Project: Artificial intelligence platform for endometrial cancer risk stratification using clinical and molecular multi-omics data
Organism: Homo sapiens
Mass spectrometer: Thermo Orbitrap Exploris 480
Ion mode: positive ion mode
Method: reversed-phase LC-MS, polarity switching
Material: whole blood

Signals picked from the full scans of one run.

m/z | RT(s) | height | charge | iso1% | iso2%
101.008 | 144 | 5.7e6 | - | - | -
177.007 | 145 | 2.6e6 | 1 | 6 | -
256.965 | 145 | 1.9e6 | - | - | -
246.089 | 145 | 4.5e5 | - | - | -
208.133 | 146 | 2.7e6 | 1 | 13 | -
158.996 | 146 | 2.0e6 | - | - | -
338.968 | 146 | 1.7e6 | - | - | -
292.986 | 146 | 8.8e5 | - | - | -
230.115 | 147 | 2.0e6 | 1 | 12 | -
163.018 | 147 | 7.6e5 | - | - | -
70.013 | 147 | 3.8e6 | - | - | -
355.070 | 147 | 3.4e6 | - | - | -
372.101 | 150 | 1.3e6 | - | - | -
223.064 | 151 | 2.1e6 | - | - | -
120.081 | 156 | 1.1e6 | - | - | -
101.008 | 157 | 4.6e6 | - | - | -
88.023 | 157 | 1.6e6 | - | - | -
82.537 | 159 | 1.7e6 | - | - | -
73.065 | 160 | 4.2e5 | - | - | -
119.019 | 161 | 5.8e6 | - | - | -
373.098 | 161 | 8.5e5 | - | - | -
101.008 | 161 | 4.7e6 | 1 | 2 | -
371.101 | 161 | 4.3e6 | - | - | -
70.013 | 161 | 3.6e6 | - | - | -
299.062 | 161 | 8.0e5 | - | - | -
356.070 | 162 | 1.0e6 | - | - | -
420.970 | 162 | 7.5e5 | - | - | -
101.008 | 164 | 4.1e6 | - | - | -
70.013 | 167 | 3.0e6 | - | - | -
821.887 | 167 | 1.1e6 | - | - | -
70.013 | 169 | 3.1e6 | - | - | -
217.105 | 171 | 1.8e6 | - | - | -
82.537 | 173 | 1.4e6 | - | - | -
134.996 | 174 | 1.0e6 | - | - | -
195.123 | 174 | 4.5e5 | - | - | -
150.969 | 176 | 8.3e5 | - | - | -
357.066 | 177 | 6.9e5 | - | - | -
364.978 | 177 | 4.7e5 | - | - | -
88.023 | 178 | 1.8e6 | - | - | -
104.992 | 179 | 2.4e6 | - | - | -
